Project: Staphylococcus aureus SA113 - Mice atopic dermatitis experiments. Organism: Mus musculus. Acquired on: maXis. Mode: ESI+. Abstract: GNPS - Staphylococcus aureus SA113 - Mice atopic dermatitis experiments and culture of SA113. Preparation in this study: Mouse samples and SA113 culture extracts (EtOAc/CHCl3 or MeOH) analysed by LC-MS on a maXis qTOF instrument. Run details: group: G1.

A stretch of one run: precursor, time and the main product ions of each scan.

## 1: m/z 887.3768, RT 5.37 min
strong (>30%): 101.064 141.097 161.060 177.120 226.139 257.186 265.174 288.293 379.252 381.146 427.189 447.235 658.351 701.462 743.327 760.330 847.447 866.434 883.444 884.441 885.454 885.502

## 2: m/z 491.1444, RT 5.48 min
strong (>30%): 105.034 153.100 160.993 179.013 237.222 267.050 334.104 335.102 415.268 475.112 476.140 489.357
medium (5-30%): 171.093 178.978 179.113 190.089 239.086 283.209 337.097 417.204 445.212 489.296

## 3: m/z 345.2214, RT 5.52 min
strong (>30%): 203.126 217.144 327.254
medium (5-30%): 95.084 105.072 109.096 123.080 125.094 155.104 157.068 163.076 189.110 197.050 199.114 199.139 215.123 219.151 253.139 271.219 300.175 308.200 325.260

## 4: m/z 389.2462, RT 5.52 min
strong (>30%): 201.149 227.126 245.138 246.142 371.245
medium (5-30%): 97.097 127.111 136.091 149.059 171.101 177.084 184.138 189.111 207.150 227.068 228.142 228.198 229.138 265.044 307.190 371.211 387.046

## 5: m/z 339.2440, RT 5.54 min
strong (>30%): 337.104 339.248
medium (5-30%): 97.064 140.122 291.194 293.207 309.172 321.241 337.192 337.225
weak (<5%): 113.095 147.086 147.116 187.125 192.096 218.114 221.138 231.208 268.957 283.179 298.984 301.184

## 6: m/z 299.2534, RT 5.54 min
strong (>30%): 282.277
medium (5-30%): 111.082 227.135 255.157 257.249 263.216 263.239 264.271 281.247 283.283 297.177 299.257
weak (<5%): 261.155 282.205

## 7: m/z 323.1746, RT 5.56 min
strong (>30%): 125.099 133.096 161.096 178.126 183.128 195.093 197.132 201.126 233.154 233.186 265.105 265.249 269.177 275.199 276.197 287.204 307.227 321.192
medium (5-30%): 307.072

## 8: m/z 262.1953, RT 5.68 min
strong (>30%): 217.146 245.176
medium (5-30%): 95.085 135.077 171.141 199.138 201.166 218.149 233.229 243.198 245.132 246.146 246.173

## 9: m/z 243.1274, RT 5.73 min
strong (>30%): 121.100 123.109 183.136 196.144 199.116 205.045 207.172 215.082 217.072 217.144 225.105 225.157 225.184
medium (5-30%): 160.128

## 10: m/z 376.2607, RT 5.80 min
strong (>30%): 125.097 189.112 217.147 359.241
medium (5-30%): 97.101 107.089 137.129 139.074 143.109 171.103 193.114 199.129 201.145 249.109 253.195 259.150 271.167 311.242 313.199 314.200 341.257 360.246

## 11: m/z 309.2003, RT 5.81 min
strong (>30%): 193.122
medium (5-30%): 194.125 291.195 292.198 293.211

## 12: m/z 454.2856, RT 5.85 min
strong (>30%): 167.104 313.272 437.288 454.290
medium (5-30%): 125.098 147.115 208.141 253.103 254.212 255.178 259.153 297.131 314.263 323.180 345.197 354.078 363.171 393.257 435.088 435.272 437.172 451.241

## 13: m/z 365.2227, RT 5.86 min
strong (>30%): 111.116 125.060 143.107 147.083 160.115 169.077 215.121 223.134 225.117 237.143 243.037 243.144 245.017 251.128 257.115 267.230 275.201 316.081 319.232 357.265 363.247
medium (5-30%): 271.105

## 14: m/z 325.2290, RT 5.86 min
strong (>30%): 131.085 154.092 165.130 179.068 193.161 217.139 223.083 233.186 238.081 249.185 251.063 261.103 262.185 269.119 279.108 279.192 280.116 305.241 307.225 309.189 323.089 323.223

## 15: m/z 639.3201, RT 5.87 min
strong (>30%): 144.074 173.141 183.138 227.127 237.108 254.132 293.157 332.188 337.107 338.115 451.244 452.239 637.356 637.402
medium (5-30%): 129.095 149.104 203.076 213.167 281.123 325.233 331.180 621.373

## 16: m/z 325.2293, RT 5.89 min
strong (>30%): 325.233
medium (5-30%): 131.088 137.001 185.093 211.096 260.129 267.191 278.203 279.239 280.232 299.183 305.206 307.263 308.266 323.229
weak (<5%): 122.106 149.102 169.153 219.174 229.162 279.194 323.176

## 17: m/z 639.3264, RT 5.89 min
strong (>30%): 191.189 197.082 207.174 208.143 209.049 271.046 273.154 299.165 323.221 325.239 337.242 403.210 423.207 437.220 451.229 452.224 453.234 465.246 601.354 637.350 637.398
medium (5-30%): 233.076

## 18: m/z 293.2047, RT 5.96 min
strong (>30%): 177.167 207.142 223.087 250.110 289.189 291.195
medium (5-30%): 97.082 224.184

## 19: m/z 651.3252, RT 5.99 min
strong (>30%): 105.071 121.061 173.133 207.169 217.153 221.152 243.150 257.125 305.200 358.136 363.202 379.238 391.237 401.261 435.190 463.220 465.230 569.339 633.404 648.274 649.354 649.401

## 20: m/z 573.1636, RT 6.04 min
strong (>30%): 97.065 109.101 193.130 197.086 211.172 221.120 233.151 235.216 273.176 323.184 337.278 341.279 381.089 382.244 458.242 495.283 519.306 555.354 557.279 557.388 559.398 571.324

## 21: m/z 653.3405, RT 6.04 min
strong (>30%): 653.349
medium (5-30%): 167.103 227.124 239.122 437.210 465.248 651.337
weak (<5%): 125.097 159.081 184.067 191.111 233.072 270.195 271.130 286.138 308.270 325.234 337.105 396.245 451.279 466.255 483.246

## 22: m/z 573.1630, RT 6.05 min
strong (>30%): 125.088 153.091 177.157 189.127 195.104 209.112 245.123 275.203 284.158 303.190 344.219 365.223 382.088 411.182 413.263 445.260 469.327 495.183 513.253 520.489 553.324 571.335

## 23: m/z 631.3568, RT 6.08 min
strong (>30%): 227.128 397.222 415.235 443.265 613.353
medium (5-30%): 125.099 163.080 171.102 189.111 213.116 225.113 228.132 241.141 245.143 337.104 398.225 416.236 437.327 444.270 614.378 615.377 629.359

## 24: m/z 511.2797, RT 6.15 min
strong (>30%): 227.122 239.125 295.158 509.309
medium (5-30%): 99.079 135.117 151.111 153.090 163.083 167.100 172.104 212.134 215.124 223.156 239.190 240.128 251.134 307.196 365.130 405.296 495.340 508.319

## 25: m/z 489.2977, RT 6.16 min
strong (>30%): 273.168
medium (5-30%): 125.094 153.087 171.138 189.106 199.134 217.143 227.127 471.294
weak (<5%): 98.103 275.175

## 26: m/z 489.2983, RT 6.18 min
strong (>30%): 273.167
medium (5-30%): 125.092 135.077 167.111 171.105 189.121 217.142 227.124 228.135 270.136 274.169 426.229 453.339 469.314 471.291 472.296 487.288 487.334
weak (<5%): 113.064 171.072 179.103 443.263

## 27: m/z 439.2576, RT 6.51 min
strong (>30%): 439.263
medium (5-30%): 113.096 125.024 143.067 169.085 201.151 239.133 240.126 249.044 294.251 295.159 297.197 311.213 421.309
weak (<5%): 190.230 221.022 241.134 284.146 299.077 305.173 323.168 437.232

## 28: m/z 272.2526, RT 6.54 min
strong (>30%): 243.194 272.256
medium (5-30%): 128.107 189.168 219.221 235.070 253.215 254.138
weak (<5%): 234.843

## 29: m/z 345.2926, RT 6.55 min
strong (>30%): 245.230 263.237 281.248 299.258 327.296
medium (5-30%): 95.086 97.099 109.101 111.114 133.104 165.162 179.176 187.134 207.175 246.229 264.240 279.236 300.263 309.267 309.281 310.290 327.246

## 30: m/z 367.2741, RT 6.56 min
strong (>30%): 367.279
medium (5-30%): 365.264
weak (<5%): 121.069 133.084 141.081 199.146 202.128 203.102 225.151 245.056 259.087 284.165 298.171 301.137 311.115 325.239 331.269 349.279 365.127

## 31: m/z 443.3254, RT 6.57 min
strong (>30%): 96.867 169.086 171.166 211.135 239.240 261.158 287.203 425.329 427.358
medium (5-30%): 97.095 123.119 143.069 159.113 161.132 163.071 199.139 228.104 257.141 281.199 315.244 424.336 429.277

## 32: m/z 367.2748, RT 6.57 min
strong (>30%): 365.260
medium (5-30%): 81.065 116.041 160.857 171.113 193.082 253.122 264.159 279.208 291.169 323.259 325.203 349.282 351.242 365.125 365.432

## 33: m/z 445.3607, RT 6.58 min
strong (>30%): 443.336 445.367
medium (5-30%): 161.123 174.097 175.115 191.102 253.189 265.251 273.184 391.319 427.353 428.352
weak (<5%): 97.099 115.077 183.114 198.134 240.247 259.234 287.201 315.234 315.267 335.293

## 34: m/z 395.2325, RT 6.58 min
strong (>30%): 109.061 142.077 195.111 277.229 279.199 377.318 393.281
medium (5-30%): 165.135 175.141 232.040 233.216 265.104 267.991 308.270 312.301 333.309 351.215 378.334 379.347 393.254 393.306

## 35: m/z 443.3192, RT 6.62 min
strong (>30%): 134.112 151.118 161.134 173.131 175.152 182.082 197.116 217.079 218.160 250.122 254.134 256.274 259.174 283.150 288.201 289.242 301.201 307.182 315.222 340.272 425.265 425.334

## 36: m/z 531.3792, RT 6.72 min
strong (>30%): 531.385
medium (5-30%): 207.180 331.225 469.333
weak (<5%): 150.135 173.139 175.132 183.233 195.120 199.147 227.120 233.110 257.156 259.172 260.154 270.150 315.193 325.215 347.223 392.163 393.320 513.359

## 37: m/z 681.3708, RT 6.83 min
strong (>30%): 681.379
medium (5-30%): 194.124 227.126 465.256 493.288 494.278 637.356 678.418 678.473 679.411
weak (<5%): 213.113 239.129 240.124 262.148 274.168 315.116 345.172 362.201 407.247 465.359 466.237 679.483

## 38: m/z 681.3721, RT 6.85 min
strong (>30%): 681.382
medium (5-30%): 239.122 465.244 493.259 679.415
weak (<5%): 159.117 179.108 184.072 185.102 228.132 235.129 239.144 257.151 269.147 310.163 463.346 467.346 472.281 601.337 678.439 678.480 679.462

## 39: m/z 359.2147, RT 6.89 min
strong (>30%): 359.216
medium (5-30%): 101.056 277.254 321.224 323.234
weak (<5%): 109.097 111.118 117.042 161.115 185.129 217.142 244.190 251.208 278.261 295.240 339.284 341.286 357.184 357.282

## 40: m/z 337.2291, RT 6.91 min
strong (>30%): 193.121 291.197
medium (5-30%): 99.085 137.118 179.107 194.129 208.137 217.146 218.151 292.196 293.203
weak (<5%): 165.060 171.068 181.093 184.165 264.200 273.226 295.227 335.227

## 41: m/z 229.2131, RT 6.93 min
strong (>30%): 99.044 131.091 133.103 154.060 169.057 169.088 170.077 173.151 212.160 213.119

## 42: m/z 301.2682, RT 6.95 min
strong (>30%): 219.211 237.218 283.261 284.264
medium (5-30%): 85.095 91.059 109.100 111.114 125.137 126.090 155.116 167.177 199.141 199.166 213.186 220.225 237.179 238.224 263.190 264.039 284.200 284.317

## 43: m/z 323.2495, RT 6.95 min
strong (>30%): 323.254
medium (5-30%): 91.053 98.986 101.058 232.212 281.101 307.237 307.260 321.253
weak (<5%): 173.103 253.192 270.143 277.770 305.239 306.823

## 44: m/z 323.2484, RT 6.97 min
strong (>30%): 98.984 99.085 231.216 245.101 263.099 279.220 307.264 317.195 321.245
medium (5-30%): 277.212

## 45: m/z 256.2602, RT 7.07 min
strong (>30%): 256.263
weak (<5%): 117.096 121.103 125.049 125.100 139.108 143.112 149.129 163.110 165.157 167.146 191.064 195.140 197.087 201.034 214.189 219.135 219.210 219.219 220.212 221.222 238.224

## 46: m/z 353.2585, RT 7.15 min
strong (>30%): 313.292 331.301 351.246
medium (5-30%): 95.087 97.099 101.034 113.030 135.080 203.178 218.939 263.236 279.272 307.117 308.263 314.290 327.261 331.229 332.294 333.294 349.314 351.098 351.213

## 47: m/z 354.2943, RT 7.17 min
strong (>30%): 90.053 331.301
medium (5-30%): 96.088 116.074 121.064 123.079 127.091 131.089 145.106 155.126 175.147 217.144 241.085 271.278 295.286 307.274 313.288 331.248 332.305 333.292 335.276 336.295

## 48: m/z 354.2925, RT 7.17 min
strong (>30%): 90.053 313.293 331.302
medium (5-30%): 77.004 90.028 91.060 92.062 95.013 95.088 113.074 118.068 203.176 217.168 246.244 248.215 263.229 307.131 307.262 333.288 335.192 337.164 337.233

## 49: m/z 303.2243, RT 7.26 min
strong (>30%): 303.226
medium (5-30%): 95.084 153.090 183.103 237.219 267.166 288.086
weak (<5%): 220.216

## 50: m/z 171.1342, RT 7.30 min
strong (>30%): 171.135
medium (5-30%): 111.077 135.118 153.117

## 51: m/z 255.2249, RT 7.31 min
strong (>30%): 137.100 139.082 185.147 219.211 220.212 237.147 237.222
medium (5-30%): 97.052 97.065 115.075 121.103 129.129 137.038 141.988 149.135 167.144 197.123 198.126 200.182 236.131 238.229 253.191

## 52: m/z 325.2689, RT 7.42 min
strong (>30%): 279.230 325.272
medium (5-30%): 95.082 109.100 123.077 132.087 153.127 154.135 169.123 170.124 174.132 197.144 209.165 226.157 227.203 261.220 262.220 263.238 265.106 267.266 280.237 281.232

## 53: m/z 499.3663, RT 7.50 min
strong (>30%): 175.146 189.164 191.182 235.171 249.190 439.355 440.361
medium (5-30%): 103.041 123.115 161.134 171.086 179.102 188.149 236.178 247.168 249.224 355.317 379.332 380.338 415.304 481.373 497.241

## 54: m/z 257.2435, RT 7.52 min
strong (>30%): 257.247
medium (5-30%): 95.085 121.103 129.054 143.106 198.929
weak (<5%): 83.051 85.957 89.044 89.066 95.035 97.063 103.076 153.058 153.128 206.225 238.145

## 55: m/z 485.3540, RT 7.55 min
strong (>30%): 161.130 191.178 213.111 313.279 425.344
medium (5-30%): 109.098 137.133 159.112 167.104 179.177 203.137 204.189 219.138 246.245 255.184 317.206 426.345 427.354 429.368 436.309 467.363 469.341

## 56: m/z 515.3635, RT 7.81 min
strong (>30%): 161.133 187.141 191.183 247.170 395.325 437.337
medium (5-30%): 113.095 147.116 173.131 175.149 192.184 199.150 201.166 205.157 221.156 229.192 249.183 267.243 275.204 283.264 396.339 439.365

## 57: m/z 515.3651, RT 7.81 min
strong (>30%): 136.121 161.132 173.135 175.147 187.143 189.162 191.178 192.182 203.177 215.140 247.173 252.100 260.154 265.105 295.250 314.281 395.333 396.329 437.345 438.345 497.368
medium (5-30%): 218.193

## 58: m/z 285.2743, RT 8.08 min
strong (>30%): 95.081 98.961 101.054 113.098 125.022 139.114 153.129 177.165 193.123 223.207 227.125 230.215 267.234 268.188 268.235 279.908
medium (5-30%): 283.277

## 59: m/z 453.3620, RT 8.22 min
strong (>30%): 109.101 179.181 393.354
medium (5-30%): 81.067 95.082 123.119 171.117 173.143 175.149 205.191 220.194 243.216 256.208 257.209 261.183 263.191 283.178 325.140 394.360 413.272 420.314 450.422

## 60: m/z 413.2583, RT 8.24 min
strong (>30%): 177.167 189.018 191.026 211.091 225.064 239.138 289.232 298.255 301.147 317.285 350.312 380.278 397.318 411.126 411.230
medium (5-30%): 107.087 108.966

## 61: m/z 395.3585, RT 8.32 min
strong (>30%): 121.102 145.103 159.120 173.136 213.158 338.340
medium (5-30%): 95.091 111.119 119.078 131.085 133.101 149.123 157.077 161.137 175.142 197.077 283.221 301.298 315.310 316.311 377.343 393.183

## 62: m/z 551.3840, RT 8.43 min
strong (>30%): 551.392
medium (5-30%): 239.128
weak (<5%): 96.056 108.022 139.068 223.132 240.127 248.095 253.103 262.198 274.083 276.162 293.132 309.138 309.176 311.146 323.186 385.179 461.317 548.046 549.246 549.378

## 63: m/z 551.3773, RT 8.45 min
strong (>30%): 176.802 189.092 194.124 209.122 231.123 239.132 246.156 251.139 261.177 263.168 283.142 295.150 297.173 350.195 429.347 471.173 511.388 519.148
medium (5-30%): 190.901 195.079 239.239 337.100
